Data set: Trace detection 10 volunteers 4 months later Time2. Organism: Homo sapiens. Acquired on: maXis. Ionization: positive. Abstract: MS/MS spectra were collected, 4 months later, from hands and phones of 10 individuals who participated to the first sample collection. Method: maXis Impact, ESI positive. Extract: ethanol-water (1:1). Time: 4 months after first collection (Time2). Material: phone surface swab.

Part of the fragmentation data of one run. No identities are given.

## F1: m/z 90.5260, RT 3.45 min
#	peak_mz	intensity (%)
1	90.5243	82.6
2	88.0262	100.0
3	82.7316	43.5
4	81.5195	84.1
5	79.0180	95.7

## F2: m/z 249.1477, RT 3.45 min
#	peak_mz	intensity (%)
1	249.1471	100.0
2	241.0688	10.9
3	240.1088	21.4
4	240.0872	19.2
5	233.1203	17.4
6	233.0621	21.0
7	229.0086	21.7
8	227.0762	22.8
9	218.1065	22.5
10	213.1182	16.3
11	205.0807	17.7
12	185.0546	16.7
13	179.1090	15.6
14	165.9852	16.3
15	162.9709	4.7
16	143.0530	26.4
17	142.0479	22.5
18	119.0054	17.0
19	115.9553	10.1
20	114.0983	19.6
21	107.0486	21.7
22	85.1016	21.7

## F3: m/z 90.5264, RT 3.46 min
#	peak_mz	intensity (%)
1	88.0870	7.8
2	88.0237	100.0
3	88.0029	27.4
4	79.0164	98.9

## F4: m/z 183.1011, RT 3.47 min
#	peak_mz	intensity (%)
1	180.0346	57.6
2	177.0112	69.6
3	174.9677	53.3
4	168.1384	54.3
5	165.0866	66.3
6	161.0988	61.9
7	161.0458	56.5
8	159.9717	50.0
9	157.9968	51.1
10	157.1624	13.0
11	155.0711	73.9
12	154.0270	17.4
13	151.0626	66.3
14	147.1163	46.7
15	144.0030	44.5
16	143.9933	27.2
17	143.9888	63.0
18	142.0717	79.3
19	142.0314	70.6
20	141.9587	100.0
21	140.9920	48.9
22	139.9848	58.7
23	138.9694	30.4
24	137.1291	64.1
25	137.0988	48.9
26	116.0089	77.1
27	107.0487	56.5
28	97.9929	46.7
29	97.0985	46.7
30	97.0672	73.9

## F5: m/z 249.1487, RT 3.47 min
#	peak_mz	intensity (%)
1	238.1331	63.2
2	233.1839	31.6
3	233.0137	54.7
4	232.0638	55.8
5	231.1370	100.0
6	231.0916	53.7
7	230.1094	62.1
8	229.1082	64.2
9	228.1242	40.0
10	228.0911	56.8
11	221.0646	63.2
12	219.1042	73.7
13	216.2589	26.3
14	215.1861	52.6
15	214.8768	17.9
16	210.1190	51.6
17	204.0703	62.1
18	202.1218	71.6
19	195.1017	49.5
20	186.0767	45.3
21	183.1132	73.7
22	175.0809	40.0
23	169.0170	46.3
24	166.0828	25.3
25	159.0266	51.6
26	156.0093	63.2
27	138.0957	52.6
28	113.0971	56.8
29	95.0872	45.3

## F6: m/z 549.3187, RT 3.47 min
#	peak_mz	intensity (%)
1	547.3014	33.2
2	547.2488	62.8
3	536.9973	30.3
4	533.2205	43.4
5	527.3086	31.4
6	526.9941	92.0
7	526.5000	36.0
8	525.1628	36.0
9	519.1871	33.7
10	516.0990	30.9
11	495.3324	30.9
12	494.3109	30.3
13	477.6615	47.4
14	475.0856	31.4
15	466.2088	37.1
16	406.1903	32.6
17	396.1216	32.0
18	379.0669	31.4
19	349.2561	33.7
20	337.2035	30.9
21	276.1451	37.7
22	254.1445	66.8
23	232.1242	33.2
24	231.1249	33.7
25	221.1326	33.2
26	210.1154	37.7
27	205.0865	33.2
28	188.1037	37.1
29	187.0690	34.3
30	177.1118	30.3
31	167.0725	67.4
32	153.0874	44.6
33	144.0776	65.1
34	133.0842	100.0
35	124.0846	34.3
36	117.0832	73.1

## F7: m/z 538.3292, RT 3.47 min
#	peak_mz	intensity (%)
1	536.2303	54.0
2	529.9443	53.0
3	527.3132	65.0
4	515.1229	56.0
5	507.4979	99.0
6	503.2269	61.0
7	498.9945	59.0
8	498.4879	67.0
9	493.2716	68.0
10	484.9048	77.0
11	475.7365	53.0
12	394.1989	68.0
13	385.0810	74.0
14	335.1819	53.0
15	328.0928	100.0
16	313.1094	53.0
17	307.1373	54.0
18	287.1768	54.0
19	285.1265	67.0
20	279.1295	55.0
21	277.1381	72.0
22	259.1448	55.0
23	243.1437	54.0
24	210.0680	58.0
25	189.0887	64.0
26	182.0794	66.0
27	181.0802	56.0
28	180.0773	83.0
29	178.1144	63.0
30	177.1250	60.0
31	177.0615	73.0
32	164.1036	56.0
33	132.0521	55.0
34	124.0779	69.0
35	89.0630	52.0
36	87.0438	66.0

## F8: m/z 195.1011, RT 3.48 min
#	peak_mz	intensity (%)
1	195.0992	100.0
2	189.0996	25.4
3	185.0844	34.6
4	183.0701	34.1
5	177.9497	29.7
6	177.0482	30.8
7	170.9657	21.6
8	154.0591	29.7
9	152.9741	28.6
10	140.9897	29.7
11	136.0661	25.4
12	134.1000	15.1
13	133.0970	7.0
14	132.1070	23.8
15	126.0432	31.3
16	124.9685	24.9
17	123.1000	18.4
18	111.9360	26.5
19	107.0919	33.0

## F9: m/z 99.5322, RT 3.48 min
#	peak_mz	intensity (%)
1	97.8944	90.1
2	97.0259	70.4
3	89.0035	93.8
4	88.0223	62.9
5	87.0218	100.0
6	82.0235	60.5
7	80.9922	60.5
8	79.0153	86.4

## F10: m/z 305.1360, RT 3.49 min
#	peak_mz	intensity (%)
1	305.1383	100.0
2	303.1117	19.2
3	288.1253	14.7
4	287.1498	13.0
5	286.1760	9.1
6	261.1833	15.5
7	259.1481	12.5
8	257.0634	14.2
9	253.1029	9.6
10	251.1185	10.6
11	249.1324	13.8
12	248.1031	9.3
13	245.2493	15.7
14	242.1703	13.8
15	240.1892	11.8
16	233.1991	14.5
17	233.0593	10.8
18	215.1044	15.5
19	215.0782	10.3
20	215.0402	14.2
21	213.1532	13.5
22	207.0979	15.5
23	206.0882	15.2
24	201.0142	14.0
25	197.1224	15.5
26	196.9911	9.1
27	192.1111	9.1
28	185.1251	11.1
29	183.0944	11.1
30	160.0422	17.0
31	147.1211	16.0
32	147.0777	13.0
33	137.0569	13.8
34	115.0762	14.5
35	99.0419	15.5
36	85.0339	15.5

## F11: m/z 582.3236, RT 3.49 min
#	peak_mz	intensity (%)
1	582.3230	100.0
2	580.3435	13.5
3	580.2291	4.0
4	579.8472	8.6
5	579.7119	4.4
6	579.2978	4.6
7	572.3179	6.3
8	571.8397	7.3
9	571.3291	8.6
10	537.3278	4.0
11	505.2783	4.4
12	483.7792	4.8
13	377.1514	3.7
14	353.2303	6.2
15	344.9255	3.7
16	341.0885	5.6
17	337.1962	8.4
18	336.2212	3.8
19	313.0778	4.4
20	289.1431	4.2
21	286.0986	3.8
22	267.1516	3.8
23	265.1809	4.6
24	249.0852	3.8
25	243.1544	7.3
26	221.1357	8.0
27	221.0765	4.0
28	199.0692	4.0
29	186.0985	4.3
30	181.0588	3.7
31	177.1122	4.2
32	165.0946	3.9
33	163.0854	4.1
34	150.0931	4.1
35	133.0865	7.8
36	89.0628	4.6

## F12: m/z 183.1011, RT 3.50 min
#	peak_mz	intensity (%)
1	179.9678	46.2
2	172.0735	63.2
3	165.1237	38.7
4	165.0924	81.1
5	162.0029	50.0
6	161.9728	36.8
7	161.0484	55.7
8	159.9692	76.4
9	156.1336	90.5
10	155.0612	58.5
11	150.0565	65.1
12	146.0705	67.0
13	144.1502	17.0
14	143.9901	44.3
15	143.9710	49.1
16	143.8159	36.8
17	141.9570	100.0
18	126.9744	38.7
19	125.9941	47.2
20	124.9841	35.8
21	124.0536	22.6
22	123.0427	52.8
23	121.1076	35.8
24	120.8821	9.4
25	113.9666	56.6
26	110.9696	25.5
27	109.0970	60.4
28	101.9527	54.7
29	97.9693	90.5
30	97.0613	59.4
31	95.0872	53.8
32	91.0535	38.7
